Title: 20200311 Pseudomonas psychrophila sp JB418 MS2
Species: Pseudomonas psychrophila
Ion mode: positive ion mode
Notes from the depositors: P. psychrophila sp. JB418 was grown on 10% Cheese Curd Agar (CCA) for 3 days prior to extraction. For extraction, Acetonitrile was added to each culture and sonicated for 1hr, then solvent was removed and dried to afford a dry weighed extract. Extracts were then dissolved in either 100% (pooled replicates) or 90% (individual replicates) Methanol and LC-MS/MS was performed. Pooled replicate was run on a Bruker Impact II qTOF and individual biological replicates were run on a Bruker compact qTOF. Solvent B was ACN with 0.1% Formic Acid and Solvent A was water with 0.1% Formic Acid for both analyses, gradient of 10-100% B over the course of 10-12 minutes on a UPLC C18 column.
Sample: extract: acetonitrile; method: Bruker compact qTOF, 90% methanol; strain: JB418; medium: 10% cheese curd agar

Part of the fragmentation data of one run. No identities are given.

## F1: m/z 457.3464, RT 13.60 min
(457.3471 100)|(455.3750 2)|(455.3253 3)|(455.2257 2)|(321.2497 1)|(315.1297 1)|(222.0935 1)|(200.2032 1)|(149.1327 1)

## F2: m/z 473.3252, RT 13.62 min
(471.3510 7)|(471.3099 3)|(471.1833 2)|(471.1143 7)|(406.1382 2)|(397.2455 1)|(392.2467 2)|(387.2625 1)|(298.1356 1)|(288.0331 2)|(287.0969 1)|(287.0345 2)|(286.0506 2)|(284.0576 1)|(207.0012 1)|(204.0899 2)|(192.1448 2)|(174.1106 4)|(173.1231 16)|(172.1153 100)|(166.9523 2)

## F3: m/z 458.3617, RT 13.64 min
(456.3770 82)|(456.3335 100)|(427.3310 60)|(320.2512 85)|(315.1161 52)|(260.0728 65)|(256.2606 52)|(246.1819 47)|(227.2079 65)

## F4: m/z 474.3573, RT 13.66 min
(472.3626 4)|(472.3324 3)|(288.0277 5)|(270.0179 3)|(196.0959 3)|(174.1114 14)|(173.1217 19)|(172.1160 100)|(149.9268 3)

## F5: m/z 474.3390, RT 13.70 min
(472.3546 4)|(316.2165 2)|(288.0546 3)|(286.0428 2)|(196.0940 3)|(175.1142 3)|(174.1180 9)|(173.1203 17)|(172.1167 100)

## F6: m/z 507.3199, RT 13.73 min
(505.3388 100)|(318.2342 9)|(210.1115 13)

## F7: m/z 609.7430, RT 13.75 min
(609.7424 100)|(607.5054 5)|(607.4396 16)|(607.3428 10)|(318.2453 12)|(316.2224 7)|(172.1192 6)|(158.9666 6)

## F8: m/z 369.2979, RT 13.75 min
(369.2937 35)|(366.3360 10)|(356.2162 7)|(350.2857 8)|(325.3258 19)|(324.3215 100)|(283.2618 7)|(282.2701 9)

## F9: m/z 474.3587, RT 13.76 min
(472.3854 5)|(472.3499 6)|(299.1572 4)|(288.0331 8)|(196.0933 4)|(174.1077 11)|(173.1149 21)|(172.1160 100)

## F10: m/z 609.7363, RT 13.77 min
(609.7401 100)|(607.5842 7)|(607.4649 9)|(607.4186 12)|(595.7601 7)|(592.0668 5)|(561.3889 5)|(448.2940 5)|(395.3193 5)|(389.2587 5)|(338.2276 5)|(257.0399 5)

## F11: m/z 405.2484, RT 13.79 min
(403.2558 58)|(347.2308 38)|(336.2613 36)|(335.2141 40)|(320.1603 41)|(294.1352 36)|(293.1310 88)|(284.2730 52)|(283.3039 39)|(197.1131 36)|(196.1111 100)|(195.1341 39)|(193.0923 36)|(183.1192 38)|(180.0787 65)|(178.0720 38)|(171.0696 29)|(166.0892 38)|(165.1143 29)|(155.0765 55)|(153.0667 34)|(148.0901 31)

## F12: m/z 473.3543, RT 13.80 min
(471.3841 6)|(471.3481 5)|(471.1444 2)|(471.1021 3)|(470.4495 2)|(288.0327 2)|(287.0456 2)|(286.0355 2)|(270.0070 2)|(268.0214 2)|(257.1085 2)|(174.1147 6)|(173.1155 9)|(172.1169 100)

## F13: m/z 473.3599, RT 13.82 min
(471.3463 7)|(471.2142 2)|(471.1652 2)|(471.1099 3)|(383.2984 3)|(360.1237 2)|(337.2168 3)|(331.0997 2)|(321.1356 3)|(301.0597 2)|(288.0293 3)|(286.0266 5)|(270.0150 2)|(255.0482 2)|(205.0804 2)|(204.1042 3)|(177.0266 3)|(174.1084 4)|(173.1214 13)|(172.1164 100)|(170.9719 3)|(170.1001 2)

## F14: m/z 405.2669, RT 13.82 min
(405.2625 100)|(390.2219 2)|(361.1786 1)|(338.2767 2)|(336.2419 3)|(313.1660 1)|(296.2303 1)|(294.1489 5)|(293.1328 6)|(284.2625 2)|(271.9590 1)|(264.1267 1)|(250.1181 1)|(238.1299 1)|(232.0917 1)|(196.1095 3)|(180.0818 3)|(178.1367 2)|(178.0800 2)|(155.0729 2)|(153.0785 1)|(148.9278 2)

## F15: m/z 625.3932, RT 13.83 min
(625.3937 100)|(623.4134 2)|(623.3215 2)|(622.4943 3)|(594.0732 2)|(578.2629 1)|(521.3879 1)|(269.1485 2)|(245.1262 2)|(189.1548 2)|(171.0590 2)|(163.0579 2)

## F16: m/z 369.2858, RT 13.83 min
(358.7530 8)|(325.3574 14)|(325.3249 21)|(324.3266 100)|(313.2212 9)|(297.1961 6)|(235.0744 6)|(212.1440 20)|(161.0521 6)|(158.0983 11)

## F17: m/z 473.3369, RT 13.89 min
(473.3426 100)|(471.4400 1)|(471.3982 1)|(471.3592 4)|(471.1700 1)|(471.1107 1)|(300.0499 1)|(289.0834 1)|(288.0380 1)|(286.0394 1)|(268.0369 1)|(174.1129 2)|(173.1200 6)|(172.1165 31)

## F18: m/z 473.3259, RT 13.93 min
(471.4467 3)|(471.3659 9)|(471.3202 5)|(471.1605 1)|(471.1015 2)|(361.2031 1)|(336.2473 2)|(300.0478 2)|(297.0340 1)|(288.0302 3)|(287.1524 1)|(286.0311 2)|(196.0952 1)|(180.0489 1)|(174.1401 1)|(174.1108 6)|(173.1560 2)|(173.1187 6)|(172.1173 100)

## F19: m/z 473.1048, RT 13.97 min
(473.1118 5)|(471.3587 7)|(471.1776 2)|(471.1038 5)|(288.0325 2)|(286.0381 2)|(196.0970 2)|(174.1136 7)|(173.1182 9)|(172.1171 100)

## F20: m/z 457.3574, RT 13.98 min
(455.4269 34)|(455.3344 100)|(321.2598 36)|(320.2598 89)|(319.2323 35)

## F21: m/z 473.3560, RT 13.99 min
(471.4003 5)|(471.3855 5)|(471.3403 4)|(471.0975 3)|(302.0414 2)|(301.1480 2)|(288.0275 2)|(200.0619 2)|(199.1062 2)|(174.1146 7)|(173.1199 20)|(172.1177 100)|(152.9661 2)

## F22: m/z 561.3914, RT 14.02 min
(561.3935 100)|(559.4267 6)|(559.3405 2)|(559.2905 2)|(232.9822 1)

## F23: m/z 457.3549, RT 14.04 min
(457.3487 100)|(455.3809 1)|(455.3358 1)|(455.2243 2)|(392.2010 2)|(388.2893 1)|(387.2309 2)|(383.1873 2)|(347.1402 1)|(321.2854 2)|(321.2536 1)|(320.2568 2)|(315.1217 2)|(314.1612 1)|(261.1423 1)|(259.0530 1)|(227.2038 1)|(203.0550 1)|(201.2108 1)|(189.0088 1)|(179.1081 1)|(168.9861 2)

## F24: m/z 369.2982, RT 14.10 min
(369.2964 11)|(326.3347 10)|(325.3319 20)|(324.3257 100)|(283.2530 9)|(256.7573 6)|(255.1453 7)|(206.0831 5)|(197.1385 7)|(194.1227 5)

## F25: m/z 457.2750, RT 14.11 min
(457.2781 100)|(455.3792 4)|(455.3169 6)|(455.2521 7)|(455.2145 6)|(436.1353 3)|(415.2060 2)|(343.9600 2)|(326.2137 2)|(320.2589 5)|(315.2108 2)|(315.1195 3)|(303.2713 2)|(233.1803 2)|(232.1218 3)|(229.2443 2)|(227.0281 2)|(201.2090 3)|(200.2147 2)

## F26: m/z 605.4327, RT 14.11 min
(603.4922 100)|(603.4411 94)|(513.3286 41)|(421.6699 42)|(405.2771 41)|(385.0099 44)|(384.0309 42)|(238.9623 52)

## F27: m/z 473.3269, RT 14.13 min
(471.3611 9)|(471.3275 6)|(471.0938 5)|(288.0304 2)|(174.1127 6)|(173.1206 11)|(172.1163 100)

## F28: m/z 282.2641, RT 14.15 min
(265.2603 74)|(264.2552 16)|(263.2423 28)|(247.2444 99)|(240.2609 16)|(226.2229 24)|(224.2019 20)|(212.2092 20)|(209.1852 18)|(198.2032 19)|(191.1790 14)|(184.1681 35)|(181.1636 37)|(179.1865 21)|(177.1699 42)|(167.1494 15)|(165.1612 31)|(163.1501 100)|(156.1376 40)|(151.1519 20)|(150.1310 16)|(149.1306 59)

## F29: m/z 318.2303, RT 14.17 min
(316.2277 100)|(316.1785 25)

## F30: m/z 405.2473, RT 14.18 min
(403.2351 77)|(403.1314 55)|(376.0940 76)|(359.2124 38)|(343.2293 45)|(337.2955 39)|(337.2554 39)|(336.2894 42)|(293.1934 44)|(293.1424 84)|(292.1074 38)|(284.2841 39)|(283.2785 40)|(199.0954 53)|(196.1126 100)|(187.0113 41)|(176.0785 44)|(175.0470 56)|(173.0520 40)|(172.0612 40)|(164.0620 40)|(158.1035 43)

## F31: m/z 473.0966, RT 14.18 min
(473.1022 5)|(471.4405 2)|(471.3682 7)|(471.1030 12)|(426.2841 2)|(347.1075 2)|(320.2549 2)|(318.2458 2)|(288.0423 5)|(286.0404 3)|(270.0252 2)|(175.1110 2)|(174.1137 9)|(173.1207 17)|(172.1175 100)|(169.1273 2)|(168.9769 2)|(151.0376 2)

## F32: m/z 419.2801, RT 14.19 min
(417.2769 100)|(417.2239 10)|(381.2372 6)|(373.2382 6)|(350.2940 8)|(333.1570 16)|(320.2550 7)|(316.2712 7)|(307.1068 6)|(304.3007 6)|(285.2936 9)|(278.1905 8)|(244.1009 9)|(174.1279 7)|(173.1248 6)|(152.1039 7)|(145.0328 6)

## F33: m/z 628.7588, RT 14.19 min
(628.7501 100)|(626.3966 76)|(625.3871 10)|(609.0706 7)|(541.3386 5)|(440.2709 6)|(439.2022 6)|(380.2347 5)|(361.2716 5)|(213.1110 7)

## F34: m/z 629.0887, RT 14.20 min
(629.0868 100)|(627.4162 26)|(627.3878 26)|(626.5367 6)|(626.4578 16)|(626.3990 43)|(625.3915 4)|(610.4536 5)|(610.1326 5)|(561.4050 4)|(559.2820 5)|(530.6254 3)|(445.2958 3)|(439.2866 3)|(387.0184 4)|(352.1225 4)|(265.9563 4)|(259.1135 5)|(217.1098 3)|(163.9501 4)

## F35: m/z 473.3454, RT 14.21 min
(473.3455 100)|(471.4280 2)|(471.3604 3)|(471.3112 1)|(471.1585 1)|(471.1064 2)|(330.1566 1)|(288.0538 1)|(288.0304 1)|(286.0552 1)|(286.0297 1)|(268.0239 1)|(208.0793 1)|(184.9450 1)|(175.1142 1)|(174.1140 1)|(173.1198 5)|(172.1168 26)

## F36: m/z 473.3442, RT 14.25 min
(473.3437 100)|(471.3566 3)|(471.1990 1)|(471.1052 1)|(352.1257 1)|(302.0465 1)|(286.0420 1)|(236.0308 1)|(174.1157 1)|(173.1231 2)|(172.1162 28)

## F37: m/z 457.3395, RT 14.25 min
(455.5374 32)|(455.4023 64)|(455.3261 100)|(414.2447 32)|(339.1764 50)|(331.1037 34)|(321.2641 47)|(320.2732 36)|(320.2449 68)|(257.2782 38)|(240.1721 36)|(189.0123 46)|(167.1080 34)|(163.1388 38)

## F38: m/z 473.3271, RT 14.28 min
(471.3553 14)|(208.0700 3)|(177.1052 2)|(174.1145 9)|(173.1171 16)|(172.1169 100)|(170.1015 3)|(145.0368 2)

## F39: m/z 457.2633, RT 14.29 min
(455.3375 100)|(455.2265 39)|(455.1869 28)|(331.1098 30)|(321.2644 33)|(320.2663 64)|(315.1160 44)|(313.1476 33)|(209.1402 26)|(198.1308 31)|(191.1117 32)|(177.0681 26)

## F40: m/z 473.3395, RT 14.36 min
(473.3436 100)|(471.4383 1)|(471.3546 3)|(471.1126 1)|(336.2619 1)|(285.1091 1)|(174.1133 2)|(173.1193 4)|(172.1163 25)

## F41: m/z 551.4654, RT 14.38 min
(551.4686 100)|(549.3631 34)|(382.0081 8)|(318.2345 8)|(313.1877 12)|(298.3457 8)

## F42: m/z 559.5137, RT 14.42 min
(559.5146 100)|(557.4418 14)|(556.4216 3)|(542.2878 2)|(527.3879 2)|(493.0098 2)|(487.8604 3)|(471.2893 3)|(470.2419 3)|(450.3586 2)|(435.1497 3)|(384.0415 3)|(357.1348 3)|(354.0793 2)|(318.2764 3)|(318.2406 3)|(263.1745 4)|(261.1562 2)|(226.9666 3)|(210.1327 3)|(175.1255 2)|(164.0039 2)

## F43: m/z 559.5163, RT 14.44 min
(559.5108 100)|(557.4418 35)|(557.3797 6)|(556.8341 4)|(556.4072 5)|(537.9839 4)|(528.5969 4)|(519.3561 5)|(479.2314 7)|(431.4077 5)|(423.0171 7)|(421.1730 5)|(394.2275 6)|(357.1786 5)|(357.1372 4)|(346.1858 10)|(337.1172 5)|(332.2124 4)|(218.0782 5)|(203.9069 5)|(177.8502 4)|(170.9678 5)

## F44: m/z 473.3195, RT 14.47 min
(471.4670 2)|(471.4245 4)|(471.3749 14)|(471.3115 4)|(471.2101 3)|(471.0946 2)|(320.2470 2)|(288.0298 4)|(286.0427 3)|(197.9873 2)|(196.0933 5)|(175.1109 3)|(174.1101 6)|(173.1213 12)|(172.1154 100)|(148.0869 2)

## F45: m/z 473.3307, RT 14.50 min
(471.3647 10)|(471.3264 10)|(471.1031 4)|(400.2666 2)|(387.0735 3)|(318.2477 3)|(306.9874 4)|(300.0576 2)|(286.0351 2)|(271.0436 3)|(268.0152 2)|(205.0986 3)|(182.9777 2)|(174.1069 7)|(173.1218 21)|(172.1168 100)|(171.0924 3)|(167.0745 2)|(147.9892 3)

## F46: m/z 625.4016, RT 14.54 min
(623.3723 49)|(623.3026 100)|(449.7960 46)|(372.9960 46)|(341.1719 45)|(332.2467 48)|(226.9545 48)

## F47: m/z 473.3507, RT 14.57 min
(473.3457 100)|(471.3815 2)|(471.3155 1)|(469.3094 1)|(443.2863 1)|(367.3868 1)|(349.1216 1)|(339.1449 1)|(334.1572 1)|(288.0343 1)|(286.0294 2)|(285.0292 1)|(268.2820 1)|(245.0982 1)|(236.0710 1)|(218.0826 1)|(206.9874 1)|(204.0871 1)|(174.1542 1)|(174.1268 1)|(173.1197 3)|(172.1171 34)

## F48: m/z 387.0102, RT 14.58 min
(385.4180 3)|(385.2940 100)|(384.4396 2)|(329.1761 2)|(318.2476 3)|(315.0877 2)|(296.3703 2)|(296.3353 5)|(295.3073 2)|(294.3186 12)|(269.2488 3)|(252.9651 2)|(248.1024 2)|(217.1039 2)|(214.1205 2)|(211.9481 3)|(203.9371 4)|(201.9405 6)|(187.1528 2)|(174.1245 2)|(172.1209 3)|(146.9654 2)

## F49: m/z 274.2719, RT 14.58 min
(274.2723 100)|(256.2662 59)|(254.2488 18)|(252.8577 10)|(238.2694 7)|(236.2347 7)|(234.1990 8)|(230.2488 24)|(230.1374 9)|(222.0281 15)|(222.0020 6)|(218.0721 10)|(214.1019 11)|(212.2253 9)|(212.0222 6)|(194.0072 33)|(185.1320 8)|(179.9554 10)|(179.8447 11)|(169.9668 12)|(151.9553 7)|(147.0835 6)

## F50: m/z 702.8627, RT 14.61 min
(670.9622 2)|(634.5149 2)|(633.5067 3)|(625.7369 2)|(549.0902 2)|(516.8168 2)|(433.3290 2)|(430.9176 3)|(372.9049 2)|(363.0393 2)|(362.9208 7)|(352.8926 2)|(306.9242 2)|(306.8890 2)|(294.9337 4)|(227.9556 8)|(226.9523 100)|(210.1206 3)|(184.9380 2)|(184.0730 17)|(174.9387 2)|(158.9670 17)

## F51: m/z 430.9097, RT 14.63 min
(429.3144 31)|(393.8308 6)|(338.1539 6)|(338.0170 7)|(312.2960 33)|(311.2943 100)|(302.8189 8)|(284.0195 7)|(283.9062 6)|(282.1927 7)|(278.8896 8)|(273.7959 6)|(232.8102 7)|(224.8756 8)|(216.8814 7)|(205.8721 7)|(203.0553 6)|(184.1173 6)|(184.0849 6)|(161.9733 6)|(158.0201 7)|(155.0855 7)

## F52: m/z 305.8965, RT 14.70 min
(226.8933 20)|(208.8832 24)|(200.8697 34)|(199.8714 17)|(194.9026 23)|(191.9118 23)|(191.8858 52)|(190.8916 22)|(190.8701 27)|(187.8686 18)|(180.8899 24)|(179.8842 23)|(177.9032 20)|(177.8670 30)|(173.8694 100)|(172.8651 36)|(171.8691 20)|(163.8875 29)|(162.8792 18)|(161.8724 30)|(145.8774 41)|(144.8674 28)

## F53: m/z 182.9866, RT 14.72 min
(178.9315 10)|(177.1051 12)|(173.9939 11)|(172.0026 4)|(164.9829 18)|(163.9861 10)|(160.9970 8)|(160.0026 17)|(159.9712 5)|(156.9576 4)|(150.9717 31)|(148.9636 5)|(148.0070 8)|(147.0426 6)|(147.0040 13)|(145.9931 100)

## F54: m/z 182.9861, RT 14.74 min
(174.9319 8)|(173.9787 5)|(172.9351 8)|(170.0049 5)|(167.8749 6)|(166.9783 6)|(165.0015 6)|(163.9970 6)|(160.9271 8)|(160.0057 28)|(159.9774 8)|(156.9926 7)|(156.9714 7)|(155.9702 7)|(154.9720 11)|(152.0309 7)|(150.9718 22)|(148.9319 7)|(147.9857 6)|(146.9928 19)|(145.9908 100)|(144.9822 6)

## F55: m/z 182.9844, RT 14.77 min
(175.9739 7)|(165.9698 5)|(164.9848 5)|(162.9966 8)|(160.9157 6)|(160.0066 10)|(159.9678 9)|(158.9530 15)|(158.0135 6)|(156.9745 6)|(156.0186 5)|(152.9934 5)|(150.9715 48)|(148.9797 10)|(146.9664 16)|(145.9936 100)|(144.9257 8)

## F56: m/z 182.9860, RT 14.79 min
(180.8823 11)|(178.0321 6)|(178.0141 6)|(165.1083 6)|(164.9987 9)|(164.0143 7)|(162.8788 5)|(160.9391 12)|(160.0052 47)|(159.9698 9)|(158.9459 8)|(158.0564 15)|(158.0363 5)|(157.9891 9)|(151.9727 8)|(150.9767 18)|(149.9767 7)|(148.0084 6)|(146.9969 25)|(146.0272 14)|(145.9904 100)|(144.9994 9)

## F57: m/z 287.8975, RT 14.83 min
(254.9170 12)|(240.9086 19)|(226.9011 28)|(222.9022 13)|(218.8776 10)|(208.8811 57)|(201.8610 28)|(200.8703 65)|(199.8698 14)|(194.9001 11)|(191.8670 11)|(190.8734 100)|(189.8757 15)|(188.8766 14)|(184.8884 19)|(180.8949 11)|(178.8737 14)|(172.8634 63)|(171.8761 11)|(162.8795 28)|(156.8687 41)|(144.8670 14)

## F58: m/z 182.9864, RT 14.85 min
(178.9003 11)|(178.0200 7)|(172.8881 5)|(171.9856 7)|(165.9923 5)|(165.9059 6)|(164.9864 12)|(162.9012 6)|(161.0022 7)|(160.9714 7)|(160.9359 6)|(160.0300 7)|(160.0047 28)|(159.9689 11)|(156.9647 6)|(156.9491 6)|(155.0121 6)|(150.9737 20)|(149.9724 12)|(148.9846 8)|(146.9875 8)|(145.9923 100)

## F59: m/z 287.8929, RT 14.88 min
(240.9100 22)|(226.8907 31)|(224.8994 20)|(222.8947 16)|(208.8875 54)|(204.8854 37)|(202.8924 17)|(201.8615 21)|(200.8674 52)|(190.8775 100)|(189.8780 34)|(188.8957 16)|(178.9333 19)|(173.8662 23)|(172.8661 34)|(171.8649 30)|(170.8627 15)|(162.9012 29)|(157.8676 16)|(156.8870 24)|(156.8680 46)|(154.9731 17)

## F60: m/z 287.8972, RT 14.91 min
(240.9237 10)|(240.9094 9)|(228.8829 19)|(226.8937 15)|(224.9229 8)|(219.8878 9)|(208.8850 42)|(204.8914 17)|(201.8844 9)|(201.8609 11)|(200.8675 37)|(190.8727 100)|(189.8763 27)|(188.8823 9)|(180.9150 11)|(180.8865 14)|(174.8792 12)|(172.8668 37)|(162.8856 10)|(156.8694 26)|(146.8860 10)|(144.8714 11)
